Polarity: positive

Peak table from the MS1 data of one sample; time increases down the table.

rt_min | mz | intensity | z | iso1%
7.87 | 576.203 | 2.1e1 | - | -
7.89 | 257.225 | 6.2e1 | - | -
7.90 | 602.355 | 4.0e1 | - | -
7.90 | 682.282 | 2.7e1 | - | -
7.90 | 680.267 | 2.6e1 | - | -
7.90 | 275.200 | 2.1e1 | - | -
7.91 | 257.226 | 6.4e1 | - | -
7.91 | 283.244 | 5.1e1 | - | -
7.91 | 487.283 | 3.0e1 | - | -
7.91 | 620.228 | 2.0e1 | - | -
7.92 | 513.278 | 4.1e1 | - | -
7.92 | 640.254 | 2.5e1 | - | -
7.92 | 302.259 | 3.4e1 | - | -
7.92 | 258.226 | 1.9e1 | - | -
7.94 | 547.287 | 3.2e1 | - | -
7.94 | 605.299 | 2.9e1 | - | -
7.94 | 299.233 | 2.9e1 | - | -
7.95 | 608.316 | 5.4e1 | - | -
7.95 | 467.281 | 2.2e1 | - | -
7.96 | 299.238 | 4.2e1 | - | -
7.96 | 565.299 | 2.0e1 | - | -
7.97 | 568.325 | 6.9e1 | - | -
7.97 | 532.303 | 3.2e1 | - | -
7.97 | 111.983 | 2.7e1 | - | -
7.99 | 639.244 | 6.4e1 | - | -
7.99 | 505.281 | 3.2e1 | - | -
8.03 | 532.290 | 1.9e1 | - | -
8.07 | 110.018 | 1.8e1 | - | -
8.08 | 115.965 | 2.2e1 | - | -
8.13 | 186.957 | 4.2e1 | - | -
8.13 | 467.273 | 2.4e1 | - | -
8.21 | 186.959 | 4.4e1 | - | -
8.22 | 139.991 | 2.4e1 | - | -
8.30 | 110.017 | 2.1e1 | - | -
8.32 | 130.967 | 5.6e1 | 1 | 5
8.34 | 169.977 | 1.9e1 | - | -
8.35 | 353.229 | 2.5e1 | - | -
8.36 | 141.960 | 4.2e1 | - | -
8.43 | 111.986 | 1.9e1 | - | -
8.46 | 154.994 | 2.0e1 | - | -
8.48 | 265.106 | 3.3e1 | - | -
8.48 | 115.961 | 1.9e1 | - | -
8.50 | 139.990 | 2.2e1 | - | -
8.51 | 1461.927 | 1.9e1 | - | -
8.53 | 467.280 | 2.2e1 | - | -
8.53 | 169.977 | 1.9e1 | - | -
8.61 | 113.964 | 6.3e1 | - | -
8.61 | 111.986 | 2.6e1 | - | -
8.62 | 265.108 | 4.8e1 | - | -
8.63 | 128.953 | 5.0e1 | - | -
8.66 | 186.958 | 3.6e1 | - | -
8.68 | 111.983 | 2.8e1 | - | -
8.70 | 467.277 | 2.0e1 | - | -
8.71 | 265.101 | 3.9e1 | - | -
8.74 | 241.886 | 2.1e1 | - | -
8.76 | 139.989 | 2.5e1 | - | -
8.77 | 141.961 | 4.1e1 | - | -
8.85 | 141.962 | 5.5e1 | - | -
8.85 | 449.266 | 1.9e1 | - | -
8.87 | 128.953 | 5.4e1 | - | -
8.87 | 169.979 | 1.8e1 | - | -
8.90 | 111.985 | 2.0e1 | - | -
8.98 | 275.203 | 2.9e1 | - | -
8.99 | 186.963 | 2.5e1 | - | -
9.00 | 186.958 | 3.7e1 | - | -
9.01 | 115.966 | 2.4e1 | - | -
9.03 | 474.247 | 7.4e1 | - | -
9.03 | 389.191 | 5.7e1 | - | -
9.03 | 369.169 | 4.2e1 | - | -
9.03 | 434.245 | 2.6e1 | - | -
9.04 | 425.138 | 5.2e1 | - | -
9.05 | 466.226 | 6.5e1 | - | -
9.05 | 489.103 | 2.5e1 | - | -
9.05 | 827.266 | 2.0e1 | - | -
9.06 | 790.379 | 5.4e1 | 1 | 57
9.06 | 486.094 | 4.7e1 | - | -
9.06 | 487.108 | 2.8e1 | - | -
9.07 | 796.336 | 5.6e1 | - | -
9.07 | 127.041 | 1.9e1 | - | -
9.07 | 147.066 | 2.3e1 | - | -
9.07 | 489.242 | 2.0e1 | - | -
9.09 | 288.281 | 3.4e1 | - | -
9.10 | 486.101 | 3.0e1 | - | -
9.11 | 475.254 | 2.6e1 | - | -
9.12 | 467.249 | 4.4e1 | - | -
9.12 | 411.173 | 2.0e1 | - | -
9.17 | 128.952 | 4.3e1 | - | -
9.17 | 405.211 | 2.9e1 | - | -
9.17 | 139.990 | 2.1e1 | - | -
9.17 | 434.237 | 2.0e1 | - | -
9.19 | 790.382 | 4.8e1 | - | -
9.20 | 419.228 | 4.4e1 | - | -
9.20 | 281.103 | 3.0e1 | - | -
9.21 | 488.271 | 1.9e1 | - | -
9.22 | 467.256 | 3.4e1 | - | -
9.22 | 369.170 | 2.8e1 | - | -
9.23 | 425.139 | 4.4e1 | 1 | 30
9.24 | 139.991 | 2.4e1 | - | -
9.30 | 141.960 | 4.8e1 | - | -
9.31 | 111.982 | 2.5e1 | - | -
9.35 | 110.016 | 2.0e1 | - | -
9.36 | 141.958 | 4.2e1 | - | -
9.37 | 387.174 | 2.3e1 | - | -
9.39 | 112.016 | 4.7e1 | - | -
9.44 | 115.966 | 2.3e1 | - | -
9.45 | 154.990 | 1.9e1 | - | -
9.51 | 141.961 | 4.3e1 | - | -
9.52 | 128.951 | 4.7e1 | - | -
9.52 | 113.965 | 4.7e1 | - | -
9.56 | 110.016 | 2.7e1 | - | -
9.57 | 111.981 | 2.4e1 | - | -
9.57 | 139.990 | 2.3e1 | - | -
9.59 | 186.961 | 4.1e1 | - | -
9.63 | 128.950 | 3.4e1 | - | -
9.63 | 110.018 | 2.7e1 | - | -
9.71 | 111.986 | 1.9e1 | - | -
9.73 | 186.957 | 3.0e1 | - | -
9.83 | 154.991 | 2.0e1 | - | -
9.91 | 128.952 | 3.9e1 | - | -
9.92 | 183.083 | 3.1e1 | - | -
9.93 | 115.965 | 2.4e1 | - | -
9.96 | 184.988 | 2.0e1 | - | -
9.99 | 111.983 | 2.0e1 | - | -
10.00 | 460.270 | 6.2e1 | - | -
10.00 | 186.959 | 4.2e1 | - | -
10.00 | 141.963 | 4.1e1 | - | -
10.01 | 128.956 | 3.5e1 | - | -
10.01 | 318.296 | 3.1e1 | - | -
10.04 | 143.960 | 1.9e1 | - | -
10.06 | 446.252 | 2.4e1 | - | -
10.08 | 318.300 | 3.3e1 | - | -
10.11 | 128.953 | 3.5e1 | - | -
10.15 | 111.519 | 1.9e1 | - | -
10.17 | 360.311 | 5.7e1 | - | -
10.18 | 338.239 | 2.0e1 | - | -
10.19 | 497.315 | 6.9e1 | - | -
10.19 | 677.378 | 2.1e1 | - | -
10.19 | 437.197 | 1.8e1 | - | -
10.20 | 460.277 | 4.5e1 | - | -
10.20 | 731.296 | 3.9e1 | 1 | 36
10.20 | 415.217 | 3.6e1 | - | -
10.20 | 660.375 | 3.5e1 | - | -
10.20 | 701.358 | 3.1e1 | - | -
10.20 | 515.314 | 2.0e1 | 1 | 35
10.21 | 694.400 | 6.8e1 | 1 | 53
10.21 | 346.299 | 5.3e1 | - | -
10.21 | 366.151 | 2.8e1 | - | -
10.21 | 368.152 | 2.4e1 | - | -
10.22 | 700.364 | 6.9e1 | - | -
10.22 | 367.142 | 4.8e1 | - | -
10.22 | 730.285 | 6.3e1 | - | -
10.23 | 130.968 | 3.4e1 | - | -
10.23 | 368.142 | 2.6e1 | - | -
10.23 | 154.994 | 1.9e1 | - | -
10.24 | 318.307 | 2.5e1 | - | -
10.25 | 191.184 | 1.9e1 | - | -
10.25 | 367.643 | 1.8e1 | - | -
10.27 | 694.408 | 6.1e1 | - | -
10.27 | 186.960 | 2.5e1 | - | -
10.28 | 1033.552 | 1.9e1 | - | -
10.29 | 128.950 | 3.1e1 | - | -
10.29 | 100.508 | 2.6e1 | - | -
10.30 | 381.259 | 5.4e1 | - | -
10.30 | 390.324 | 3.3e1 | - | -
10.30 | 498.309 | 3.0e1 | - | -
10.31 | 367.146 | 4.3e1 | - | -
10.31 | 141.958 | 3.7e1 | - | -
10.31 | 1032.535 | 3.5e1 | - | -
10.32 | 477.278 | 5.4e1 | - | -
10.32 | 360.313 | 4.7e1 | - | -
10.32 | 404.334 | 3.7e1 | - | -
10.34 | 404.340 | 4.5e1 | - | -
10.35 | 381.265 | 5.5e1 | - | -
10.36 | 336.259 | 1.9e1 | - | -
10.38 | 1033.532 | 2.1e1 | - | -
10.38 | 492.273 | 3.4e1 | 1 | 44
10.39 | 381.259 | 5.2e1 | - | -
10.39 | 346.295 | 2.6e1 | - | -
10.40 | 390.325 | 3.0e1 | - | -
10.45 | 367.146 | 6.6e1 | - | -
10.46 | 243.211 | 2.7e1 | - | -
10.46 | 366.142 | 2.7e1 | 2 | 41
10.47 | 660.371 | 3.8e1 | - | -
10.47 | 705.329 | 3.7e1 | 2 | 68
10.47 | 368.149 | 2.8e1 | - | -
10.47 | 569.233 | 2.0e1 | - | -
10.48 | 677.364 | 2.9e1 | - | -
10.49 | 571.246 | 2.2e1 | - | -
10.53 | 261.222 | 4.5e1 | - | -
10.53 | 336.260 | 3.4e1 | - | -
10.53 | 733.289 | 1.8e1 | - | -
10.54 | 595.279 | 3.1e1 | - | -
10.54 | 478.292 | 2.8e1 | - | -
10.54 | 186.957 | 2.3e1 | - | -
10.56 | 141.959 | 3.6e1 | - | -
10.58 | 492.265 | 6.4e1 | - | -
10.59 | 541.311 | 2.1e1 | - | -
10.60 | 731.297 | 4.5e1 | - | -
10.60 | 492.273 | 6.8e1 | - | -
10.60 | 412.216 | 3.5e1 | - | -
10.61 | 540.304 | 6.5e1 | - | -
10.61 | 354.270 | 6.1e1 | 1 | 20
10.61 | 367.150 | 3.3e1 | - | -
10.62 | 617.251 | 3.1e1 | - | -
10.62 | 412.208 | 2.7e1 | - | -
10.65 | 115.967 | 2.2e1 | - | -
10.65 | 595.293 | 2.3e1 | - | -
10.66 | 275.201 | 2.1e1 | - | -
10.66 | 143.962 | 2.0e1 | - | -
10.71 | 128.952 | 3.0e1 | - | -
10.71 | 452.246 | 2.6e1 | - | -
10.72 | 731.291 | 3.8e1 | - | -
10.72 | 695.403 | 3.8e1 | - | -
10.72 | 186.960 | 3.3e1 | - | -
10.73 | 184.985 | 1.8e1 | - | -
10.74 | 354.271 | 5.5e1 | - | -
10.74 | 497.305 | 2.7e1 | - | -
10.75 | 659.363 | 2.0e1 | - | -
10.76 | 595.283 | 2.9e1 | - | -
10.77 | 617.262 | 2.4e1 | - | -
10.77 | 336.257 | 2.0e1 | - | -
10.82 | 184.983 | 2.0e1 | - | -
10.84 | 130.964 | 2.3e1 | - | -
10.85 | 540.310 | 3.1e1 | 1 | 39
10.86 | 333.143 | 2.2e1 | - | -
10.87 | 141.962 | 3.9e1 | - | -
10.88 | 540.305 | 3.6e1 | - | -
10.88 | 130.970 | 2.5e1 | - | -
10.89 | 577.276 | 4.5e1 | - | -
10.90 | 111.985 | 2.5e1 | - | -
10.93 | 115.966 | 2.0e1 | - | -
10.94 | 1016.532 | 2.8e1 | - | -
10.94 | 130.967 | 2.1e1 | - | -
10.98 | 520.272 | 5.5e1 | 1 | 39
10.98 | 701.376 | 2.1e1 | - | -
11.00 | 518.321 | 2.3e1 | - | -
11.03 | 1009.501 | 3.8e1 | 1 | 53
11.03 | 469.138 | 2.0e1 | - | -
11.04 | 558.167 | 3.2e1 | - | -
11.04 | 300.978 | 2.2e1 | - | -
11.04 | 469.232 | 5.0e1 | - | -
11.04 | 259.213 | 2.2e1 | - | -
11.06 | 110.019 | 3.1e1 | - | -
11.06 | 561.169 | 2.2e1 | - | -
11.08 | 559.178 | 3.3e1 | - | -
11.08 | 500.270 | 2.3e1 | - | -
11.09 | 558.167 | 3.2e1 | - | -
11.09 | 561.176 | 3.0e1 | - | -
11.09 | 577.281 | 3.9e1 | - | -
11.09 | 494.325 | 2.6e1 | - | -
11.09 | 143.960 | 2.2e1 | - | -
11.11 | 335.255 | 2.5e1 | - | -
11.13 | 701.375 | 3.0e1 | - | -
11.14 | 543.322 | 3.2e1 | - | -
11.14 | 115.964 | 2.5e1 | - | -
11.15 | 412.201 | 2.7e1 | - | -
11.15 | 452.241 | 6.1e1 | - | -
11.15 | 139.991 | 3.5e1 | - | -
11.16 | 506.259 | 4.2e1 | - | -
11.16 | 338.284 | 2.0e1 | - | -
11.17 | 619.263 | 2.5e1 | - | -
11.17 | 240.101 | 2.1e1 | - | -
11.17 | 522.619 | 2.0e1 | - | -
11.18 | 581.288 | 3.7e1 | - | -
11.19 | 158.963 | 5.5e1 | - | -
11.20 | 596.307 | 3.3e1 | - | -
11.21 | 412.211 | 2.4e1 | - | -
11.22 | 561.171 | 2.1e1 | - | -
11.22 | 140.991 | 2.0e1 | - | -
11.23 | 139.993 | 3.0e1 | - | -
11.23 | 128.951 | 2.0e1 | - | -
11.23 | 112.518 | 1.8e1 | - | -
11.24 | 354.276 | 4.4e1 | - | -
11.24 | 632.197 | 3.0e1 | - | -
11.25 | 498.312 | 2.4e1 | - | -
11.26 | 500.279 | 2.5e1 | - | -
11.26 | 355.282 | 1.9e1 | - | -
11.26 | 538.303 | 7.1e1 | - | -
11.27 | 482.330 | 3.0e1 | - | -
11.27 | 775.428 | 3.0e1 | - | -
11.28 | 1010.513 | 2.7e1 | - | -
11.28 | 141.958 | 2.5e1 | - | -
11.28 | 366.371 | 1.9e1 | - | -
11.30 | 560.380 | 3.8e1 | - | -
11.31 | 452.246 | 3.9e1 | - | -
11.31 | 558.162 | 3.7e1 | - | -
11.31 | 1009.503 | 4.4e1 | - | -
11.31 | 635.198 | 4.1e1 | - | -
11.31 | 1026.552 | 2.5e1 | - | -
11.33 | 559.177 | 3.4e1 | - | -
11.33 | 1065.438 | 1.9e1 | - | -
11.34 | 560.182 | 2.2e1 | - | -
11.35 | 500.276 | 6.0e1 | - | -
11.35 | 984.544 | 4.8e1 | - | -
11.36 | 470.233 | 5.5e1 | - | -
11.36 | 955.577 | 4.1e1 | - | -
11.36 | 471.144 | 3.3e1 | - | -
11.36 | 637.206 | 2.0e1 | - | -
11.37 | 158.965 | 4.1e1 | - | -
11.37 | 338.276 | 3.7e1 | - | -
11.37 | 1011.512 | 2.7e1 | - | -
11.37 | 534.222 | 2.1e1 | - | -
11.37 | 985.558 | 2.3e1 | - | -
11.38 | 334.245 | 6.0e1 | - | -
11.39 | 259.206 | 5.0e1 | - | -
11.39 | 997.622 | 4.8e1 | 1 | 60
11.39 | 558.171 | 3.4e1 | - | -
11.39 | 241.198 | 2.6e1 | - | -
11.39 | 413.208 | 2.4e1 | - | -
11.40 | 1056.636 | 7.9e1 | - | -
11.40 | 1024.588 | 4.9e1 | - | -
11.40 | 1039.672 | 4.4e1 | - | -
11.40 | 1026.566 | 4.1e1 | - | -
11.40 | 619.262 | 3.1e1 | - | -
11.40 | 548.304 | 2.9e1 | - | -
11.40 | 1012.533 | 1.9e1 | - | -
11.41 | 543.317 | 5.8e1 | - | -
11.41 | 489.257 | 5.4e1 | - | -
11.41 | 240.099 | 3.0e1 | - | -
11.41 | 548.293 | 2.6e1 | 2 | 58
11.41 | 523.851 | 2.5e1 | - | -
11.41 | 508.279 | 2.4e1 | - | -
11.41 | 560.190 | 2.3e1 | - | -
11.42 | 412.209 | 6.2e1 | - | -
11.42 | 471.244 | 3.6e1 | - | -
11.42 | 524.290 | 2.9e1 | - | -
11.42 | 1057.645 | 4.7e1 | - | -
11.42 | 287.629 | 3.1e1 | - | -
11.42 | 1046.552 | 2.4e1 | - | -
11.43 | 601.265 | 5.2e1 | - | -
11.43 | 1025.594 | 2.9e1 | - | -
11.43 | 632.191 | 2.3e1 | - | -
11.44 | 259.210 | 4.7e1 | - | -
11.46 | 635.202 | 5.8e1 | 1 | 40
11.47 | 507.271 | 6.4e1 | - | -
11.47 | 633.201 | 5.8e1 | - | -
11.47 | 561.274 | 4.8e1 | - | -
11.47 | 1011.529 | 2.8e1 | - | -
11.47 | 1073.485 | 2.4e1 | - | -
11.47 | 1149.523 | 2.0e1 | - | -
11.47 | 1010.496 | 1.9e1 | - | -
11.48 | 529.251 | 5.9e1 | - | -
11.48 | 568.228 | 3.8e1 | - | -
11.48 | 431.192 | 3.6e1 | - | -
11.48 | 596.308 | 2.9e1 | - | -
11.48 | 1041.548 | 2.8e1 | - | -
11.48 | 1043.542 | 2.0e1 | - | -
11.48 | 505.260 | 7.0e1 | - | -
11.48 | 984.564 | 3.3e1 | - | -
11.48 | 515.322 | 3.1e1 | - | -
11.48 | 143.959 | 2.2e1 | - | -
11.48 | 366.374 | 2.0e1 | - | -
11.48 | 263.242 | 1.9e1 | - | -
11.49 | 336.265 | 6.1e1 | - | -
11.49 | 992.608 | 5.9e1 | - | -
11.49 | 243.212 | 3.2e1 | - | -
11.49 | 1077.500 | 3.0e1 | - | -
11.49 | 1009.510 | 2.9e1 | - | -
11.49 | 115.967 | 2.3e1 | - | -
11.49 | 247.060 | 2.1e1 | - | -
11.50 | 505.253 | 6.4e1 | - | -
11.50 | 1057.625 | 4.9e1 | 1 | 51
11.50 | 528.252 | 4.4e1 | - | -
11.50 | 229.048 | 3.1e1 | - | -
11.50 | 1078.530 | 2.6e1 | - | -
11.50 | 262.229 | 2.2e1 | - | -
11.50 | 512.256 | 2.0e1 | - | -
11.51 | 355.270 | 2.8e1 | - | -
11.51 | 546.789 | 2.1e1 | - | -
11.52 | 259.206 | 3.8e1 | - | -
11.52 | 530.250 | 2.5e1 | - | -
11.52 | 186.963 | 2.1e1 | - | -
11.54 | 580.295 | 4.6e1 | - | -
11.55 | 1024.598 | 2.8e1 | - | -
11.56 | 460.281 | 5.3e1 | - | -
11.56 | 413.209 | 2.0e1 | - | -
11.57 | 576.260 | 1.9e1 | - | -
11.57 | 545.789 | 1.9e1 | - | -
11.59 | 1011.526 | 2.0e1 | - | -
11.59 | 507.277 | 5.8e1 | - | -
11.59 | 500.267 | 3.8e1 | - | -
11.59 | 581.265 | 1.9e1 | - | -
11.60 | 530.245 | 2.1e1 | - | -
11.60 | 955.577 | 2.1e1 | - | -
11.60 | 1009.501 | 2.1e1 | - | -
11.60 | 540.747 | 2.1e1 | - | -
11.61 | 470.234 | 4.9e1 | - | -
11.61 | 229.053 | 2.4e1 | - | -
11.61 | 182.972 | 1.8e1 | - | -
11.61 | 598.298 | 1.8e1 | - | -
11.62 | 511.252 | 4.8e1 | - | -
11.62 | 431.195 | 2.4e1 | 1 | 42
11.62 | 1026.583 | 2.4e1 | - | -
11.64 | 336.262 | 6.5e1 | - | -
11.64 | 489.259 | 6.2e1 | - | -
11.64 | 619.281 | 3.9e1 | - | -
11.64 | 287.629 | 2.0e1 | - | -
11.64 | 413.215 | 1.8e1 | - | -
11.64 | 559.174 | 3.5e1 | - | -
11.64 | 583.418 | 2.4e1 | - | -
